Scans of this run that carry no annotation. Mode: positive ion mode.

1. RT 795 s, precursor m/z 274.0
**high, 40-100%** 158.9 186.9 140.9 114.9 213.0 176.9 214.9
**mid, 10-40%** 232.9 195.0 204.0 190.9 254.9 231.9 194.9 184.9 162.9 184.9 240.9 193.9 160.9 170.9 224.9 231.0 239.9 156.9 144.9 193.1 163.9

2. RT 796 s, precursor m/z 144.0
**high, 40-100%** 122.0 104.0 132.0 98.0 104.0 140.0 134.9 124.0

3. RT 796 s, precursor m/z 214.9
**high, 40-100%** 158.9 201.0 112.9 193.0
**mid, 10-40%** 173.9 140.9 171.5 164.9 182.0 126.0 190.9 130.0 122.9 212.9 185.1 159.9 176.9 144.9 172.0 201.5 174.1 196.9 208.9 172.9 166.9 194.9 152.9 179.9

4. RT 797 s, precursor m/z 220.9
**high, 40-100%** 158.9 114.9 140.9 169.0 206.9 116.9 172.0 138.0 198.9 134.9 177.0 144.0 160.9 123.0 141.0 174.9
**mid, 10-40%** 109.5 85.0 171.0 118.9 148.9 131.0 188.9 206.9 112.9 162.5 212.9 133.9

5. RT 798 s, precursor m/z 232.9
**high, 40-100%** 158.9 176.9 140.9
**mid, 10-40%** 130.9 96.9 156.9 160.9 126.9 151.9 212.4 173.9 199.4 219.9 178.9 194.9 182.9 191.0 162.0 171.0 144.9 178.9 222.9 126.0 144.9 200.9 212.9 218.9 219.1

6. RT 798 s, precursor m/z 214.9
**high, 40-100%** 158.9 208.9 112.9 96.9 176.9 126.0 171.5 198.0 171.0 173.9 194.9 180.9 201.9 119.9 140.9 200.9 132.9 159.0 191.0 206.0 213.1 160.9 189.0 160.0 118.9 139.9 126.2 157.0

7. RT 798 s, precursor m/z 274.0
**high, 40-100%** 158.9 140.9
**mid, 10-40%** 176.9 194.9 234.9 132.9 210.9 204.9 227.0 249.9 195.9 229.9 218.9 224.9 166.9 195.9 257.9 216.9 231.0 113.0 133.0 189.4 274.2 112.9 211.9 224.9 217.9 231.4

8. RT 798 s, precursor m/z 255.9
**high, 40-100%** 158.9 140.9
**mid, 10-40%** 176.9 212.9 194.9 229.5 203.9 150.9 233.9 204.9 235.9 233.0 180.0 190.9 201.9 229.9 231.9 168.9 164.9 211.9
**low, 0-10%** 143.9 183.9 232.0 184.0 212.0 225.9 245.9 250.9

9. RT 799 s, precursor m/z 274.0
**high, 40-100%** 158.9
**mid, 10-40%** 140.9 176.9 232.9 156.9 234.9 220.9 197.9 228.9 181.0 212.9 160.9 247.9 166.9 231.9 110.1 159.9 163.0 96.9 167.9 190.4 203.9 266.9 195.6 241.0 100.0 225.0 243.4

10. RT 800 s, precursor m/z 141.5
**high, 40-100%** 98.0 139.0 104.0 116.9
**mid, 10-40%** 118.9

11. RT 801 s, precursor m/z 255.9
**high, 40-100%** 158.9
**mid, 10-40%** 174.9 182.9 114.9 176.9 140.9 148.9 223.9 231.9 232.9 154.9 228.9 195.9 200.9 240.9 122.0 203.4 205.9 211.0 176.9 239.9 232.4 174.0 112.9 150.0 232.9 130.9 194.9

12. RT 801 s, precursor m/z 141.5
**high, 40-100%** 136.9 102.0 134.9
**mid, 10-40%** 100.0 124.0 124.9 118.9 131.0 129.0

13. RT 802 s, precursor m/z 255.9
**high, 40-100%** 214.9 186.9 158.9 232.9 240.9 176.9 204.9 194.9 212.9 222.9 231.9 140.9 250.9 233.9
**mid, 10-40%** 194.9 188.4 202.9 222.0 193.9 201.0 221.4 256.0 160.9 253.9 190.0 213.0 249.4 214.4

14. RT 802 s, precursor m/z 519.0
**high, 40-100%** 451.5 386.5 519.1 476.2 321.5 386.5 397.1 460.5 479.4 408.9 507.5 434.9 452.0 395.5 220.0 324.9 462.9
**mid, 10-40%** 382.2 407.8 480.5 506.7 382.3 387.0 396.0 426.8 517.3 482.8 498.5

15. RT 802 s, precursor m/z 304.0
**high, 40-100%** 262.9 268.9 280.9
**mid, 10-40%** 234.9 288.9 251.4 253.0 232.9 214.9 266.9 263.1 264.4 271.9 230.9 262.0 235.4 245.9 207.7 267.9 292.9 249.9 257.9 304.2 218.9 240.9 261.4 207.9 292.9

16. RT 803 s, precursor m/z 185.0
**high, 40-100%** 101.9 99.0 98.0 134.0 143.0 139.0 101.0 162.5 171.7 183.1 85.0 134.9 119.0 121.0 118.9 164.0 114.9 129.1 138.0 130.9 135.0 159.0
**mid, 10-40%** 112.9 158.9 160.9 170.1 178.9 136.0

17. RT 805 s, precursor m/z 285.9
**high, 40-100%** 244.9 226.9 262.9 280.9 260.9 225.4 224.9 234.9 242.9 262.4 246.9 252.9 264.9
**mid, 10-40%** 235.9 222.9 243.4 215.4 248.9 210.9 215.9 239.9 233.9 237.9 274.4 240.6 249.0 251.9 265.9

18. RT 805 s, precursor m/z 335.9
**high, 40-100%** 256.9 276.9 258.9 294.9 330.9 310.9 292.9 206.9 312.9 289.9 280.9 328.9 229.4 321.4 298.4 227.9 301.4 320.9 238.9 127.6 228.9 274.9 160.9 240.9 272.9
**mid, 10-40%** 275.9 319.2 263.9

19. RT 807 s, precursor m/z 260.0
**high, 40-100%** 237.0 200.9 218.9
**mid, 10-40%** 234.9 255.0 153.0 214.9 210.9 146.9 253.0 239.9 242.4 201.4 220.9 257.4 192.9 180.9 194.9 134.9 154.9 224.0 135.9 199.9 202.9 154.0 233.9 173.0 243.0

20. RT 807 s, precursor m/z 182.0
**high, 40-100%** 141.0 116.9 177.0 102.0 98.0 175.0 134.9
**mid, 10-40%** 166.0 111.5 129.0 134.0 117.9 151.0 90.9 120.0 143.0 157.0 159.0 142.8 145.1 156.9 99.0 104.9 89.0 165.4 169.9 137.0 93.1

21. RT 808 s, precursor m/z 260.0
**high, 40-100%** 237.0 200.9
**mid, 10-40%** 218.9 198.9 194.9 196.9 212.9 255.0 238.0 200.5 168.1 223.9 165.9 102.9 136.9 242.9 159.0 147.9 230.9 206.9 208.4 232.5 248.9 243.6 158.9 235.9 202.9 255.9

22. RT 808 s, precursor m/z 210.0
**high, 40-100%** 177.0 159.0 160.9 186.9 141.0
**mid, 10-40%** 134.9 164.9 178.0 107.0 200.9 162.0 155.0 124.0 150.9 116.0 194.9 166.9 143.0 152.9 174.9 195.0 117.9 151.0 116.9 143.0 168.9 187.0 132.9

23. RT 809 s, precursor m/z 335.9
**high, 40-100%** 276.9 294.9 330.9 296.9 285.4
**mid, 10-40%** 219.1 260.9 293.9 260.4 271.4 193.0 256.9 235.9 292.4 308.6 206.2 222.9 272.9 204.9 270.9 290.9 299.9 204.9 232.9 267.1 262.9 301.9 198.4

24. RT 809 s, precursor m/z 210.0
**high, 40-100%** 159.0 122.9 177.0 141.0
**mid, 10-40%** 122.0 194.9 177.0 195.9 142.0 98.0 134.9 193.9 139.0 168.9 172.9 176.9 206.1 99.1 136.9 163.0 160.9 108.0 122.0 196.9 162.0 171.0 103.4 169.0

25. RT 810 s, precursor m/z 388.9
**high, 40-100%** 350.9 287.5 149.0 303.9 336.4 319.9 344.4 339.4 188.9 276.9 309.0 327.9 150.0 292.8 267.5 283.9 302.9 198.9 358.9 260.9 354.9 370.9 221.9 237.9 307.5 315.8 294.9 328.9

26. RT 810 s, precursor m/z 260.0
**high, 40-100%** 236.9 218.9 200.9
**mid, 10-40%** 234.9 216.9 202.9 98.0 237.9 225.5 135.9 253.0 200.0 235.9 178.9 203.5 250.9 255.0 164.9 223.4 194.9 138.4 219.9 230.9 227.9 179.5 229.9 158.9 194.9

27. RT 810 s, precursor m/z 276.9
**high, 40-100%** 134.9 165.9 270.4 194.9 216.9 193.9 187.1 242.9 258.9 246.9 203.9 240.9 215.9 183.4 235.0 169.1 162.9 174.9 214.0 180.0 187.9 194.9 230.9 218.9 187.1 152.1 172.0 223.4

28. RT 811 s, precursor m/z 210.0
**high, 40-100%** 141.0 121.0 139.5 116.0 177.9 159.0 195.9 116.9 134.9 158.0 195.0 122.0 163.5
**mid, 10-40%** 194.9 169.9 147.0 139.0 123.0 143.0 144.4 124.9 171.0 198.9 151.9 99.0 146.0 156.9 169.0

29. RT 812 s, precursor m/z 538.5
**high, 40-100%** 498.5 507.5
**mid, 10-40%** 516.5 433.5 480.5 451.5 467.8 498.6 508.0 433.8 499.0 443.8 395.5 459.3 472.8 402.2 442.5 387.9 490.0 368.5 464.0 498.6 377.9 423.8 424.5 479.3 358.9 510.5

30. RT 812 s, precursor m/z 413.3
**high, 40-100%** 370.9 334.9 316.9 372.9 310.9 352.9 274.9 314.9 368.9
**mid, 10-40%** 318.9 336.9 354.9 275.3 365.9 303.9 331.3 302.8 386.9 292.4 320.9 239.9 256.9 290.9 292.9 359.9 338.0 258.9 371.9

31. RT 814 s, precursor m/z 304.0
**high, 40-100%** 134.9 263.9 261.9 240.9 263.0 192.9 195.5 247.9 275.9 245.9 264.0 254.4 171.9 279.1 227.9 188.9 220.9 254.9 215.9 226.9 235.5 246.9 251.9 223.9 225.9 274.4 280.9 224.9

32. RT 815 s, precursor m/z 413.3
**high, 40-100%** 352.9 370.9 368.9 316.9 334.9 336.9 314.9 350.9 358.9 364.9 292.4
**mid, 10-40%** 332.9 350.4 372.9 265.9 310.9 333.4 175.1 387.9 215.9 279.4 270.9 312.9 337.9 280.8 355.9 202.9 367.9

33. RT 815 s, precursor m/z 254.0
**high, 40-100%** 235.0 249.9 176.9 221.9 230.9 200.9 178.4 202.2 216.9
**mid, 10-40%** 204.9 129.1 156.9 222.4 239.9 185.9 231.9 211.1 159.9 174.0 203.4 198.9 238.9 98.0 158.9 100.0 244.9 166.9 203.9

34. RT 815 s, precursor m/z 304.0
**high, 40-100%** 258.9 216.9 263.9 237.9 238.4 250.4 215.9 292.9 255.9 241.9 242.9 217.0 250.9 213.9 242.9 202.9 227.9 269.9 244.9 275.9 284.9 196.9 268.9 287.4 225.1 233.9 234.4 244.9

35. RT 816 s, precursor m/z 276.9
**high, 40-100%** 235.0 216.9 153.0 223.4 194.9 171.0 212.9 237.0
**mid, 10-40%** 201.9 215.9 241.0 173.9 219.9 230.9 199.0 134.9 238.9 200.9 215.9 195.4 231.9 159.9 166.9 242.9 158.9 164.9 166.0 180.9

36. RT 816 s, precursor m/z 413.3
**high, 40-100%** 370.9 310.9 340.9 368.9 274.9 332.9 354.9
**mid, 10-40%** 371.9 292.9 344.9 388.5 335.0 293.9 363.5 249.5 317.9 335.9 364.3 337.8 364.0 314.9 330.9 372.9 287.1 324.4 351.9 140.1 194.9

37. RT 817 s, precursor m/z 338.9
**high, 40-100%** 269.9 260.9 314.9
**mid, 10-40%** 277.9 300.6 240.9 254.9 278.9 303.9 267.9 296.9 224.9 258.9 170.9 274.6 200.9 285.9 313.9 276.9 296.9 303.9 99.1 194.9 246.9 299.9 305.9 235.9 249.9

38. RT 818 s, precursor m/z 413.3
**high, 40-100%** 370.9 368.9 352.9 316.8 334.9
**mid, 10-40%** 350.9 354.9 369.9 314.9 369.9 359.9 371.9 386.9 394.9 98.0 285.9 352.3 293.9 334.4 254.9 319.2 329.9 327.2 210.1 252.9 335.9 259.1 292.9

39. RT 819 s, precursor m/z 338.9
**high, 40-100%** 282.9 290.9 302.9 140.9 321.8 152.9 224.9 269.9 246.9 252.9 255.4 292.4 249.1 288.9 186.9 256.9 311.9 199.9 238.9 258.9 242.9 260.9 270.9 314.2 260.9 242.9 239.9 274.9

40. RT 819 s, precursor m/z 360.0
**high, 40-100%** 302.9 320.9 338.9 336.9 280.4 272.4 327.9 322.6 296.9 308.4 264.9 311.9 356.4 288.9 281.9 290.9 298.9 328.9 329.9 288.9 319.8 333.4 159.0 248.9 285.4 317.9 321.9
**mid, 10-40%** 306.4

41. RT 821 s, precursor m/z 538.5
**high, 40-100%** 498.5
**mid, 10-40%** 507.5 424.5 451.5 442.5 480.5 395.5 406.3 422.2 460.5 408.8 387.0 257.0 424.5 481.0 443.5 451.9 508.4 474.9 516.5 452.0 434.3 499.0 499.2 193.0 456.4 442.6 486.3

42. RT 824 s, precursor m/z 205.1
**high, 40-100%** 200.9 144.0 145.0 186.0 133.0 156.0 154.0
**mid, 10-40%** 179.0 138.5 124.0 172.4 132.9 163.4 153.0 98.0 160.9 187.5 121.0 162.0 167.0 153.5 175.0 186.9 98.0 175.9 105.0 117.9 164.9

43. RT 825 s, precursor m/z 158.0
**high, 40-100%** 143.0 126.0 139.0 116.5 126.5 107.0 125.0 116.0 134.0 146.1 153.0 155.0
**mid, 10-40%** 122.9 120.9 98.0 134.9 116.9
**low, 0-10%** 140.6 129.9

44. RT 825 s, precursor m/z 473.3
**high, 40-100%** 473.3
**mid, 10-40%** 374.9 426.9 329.9 402.9 358.3 435.9 316.9 394.9 390.9 400.8 434.8 344.8 394.5 375.9 352.9 383.0 399.9 414.3 448.8 380.5 434.9 416.8 388.9 425.0 138.0 272.9 392.9

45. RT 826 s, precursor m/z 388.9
**high, 40-100%** 242.9 149.0 328.9 336.9 349.9 370.9 320.9 258.9 290.9 332.9 316.9 269.9 329.9 326.4 326.9 372.9 158.9 321.6 333.9 275.4 264.4 331.9 368.4 150.0 308.9 262.9 347.8 218.9

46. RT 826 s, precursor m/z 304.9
**high, 40-100%** 245.9 227.9 280.9 263.9 244.9 222.9 186.9 270.9 202.0 231.9 160.9 236.9 178.4 244.9 206.9 255.9 205.0 249.9 170.9 264.9 142.9 262.9 224.9 240.4 247.9 269.9 281.9
**mid, 10-40%** 152.9

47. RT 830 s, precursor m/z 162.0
**high, 40-100%** 125.0 134.9 135.0 98.0 122.0 155.9
**mid, 10-40%** 116.0 118.9 143.0 100.9 101.9 141.0 115.0 116.9 98.0 134.1 135.1 157.0 148.9 103.0 140.0 120.0
**low, 0-10%** 134.0

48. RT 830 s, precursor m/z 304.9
**high, 40-100%** 263.9 234.4 245.9 237.9 227.9 208.4 164.9 261.9 263.0 261.4 204.9 242.9 214.9 226.9 246.9 281.9 284.9 197.4 222.4 236.9 270.4 270.9 300.4 216.9 244.9
**mid, 10-40%** 255.9 258.9 257.1

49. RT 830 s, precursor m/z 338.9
**high, 40-100%** 297.9 274.9 260.9 236.9 279.9 257.9 246.9 260.9 226.9 257.9 307.9 308.9 199.0 203.0 251.4 291.9 295.9 296.9 297.2 276.4 272.9 259.9 144.0 259.9 270.9 168.9 188.9 226.4

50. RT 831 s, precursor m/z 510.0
**high, 40-100%** 388.9 394.9 381.8 336.9
**mid, 10-40%** 339.4 499.0 444.1 390.8 410.8 507.5 395.6 432.8 442.8 458.9 468.8 433.9 481.8 417.8 411.3 451.8 483.0 389.9 423.9 456.8 391.9 447.9 405.8 408.8

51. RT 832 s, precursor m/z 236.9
**high, 40-100%** 198.9 222.9 235.0 114.0 210.9 169.0 216.9 200.9 170.9 191.9 218.9 164.9 189.0 156.9 185.0 229.4 236.9 200.9 166.9 212.9 178.9 207.4 95.0 147.4 203.9 185.9 102.0 138.0

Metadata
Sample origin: Homo sapiens
Acquired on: maXis
Clinical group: cystic fibrosis
Method: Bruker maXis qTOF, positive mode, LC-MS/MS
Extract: ethyl acetate then methanol
Material: sputum
Dataset: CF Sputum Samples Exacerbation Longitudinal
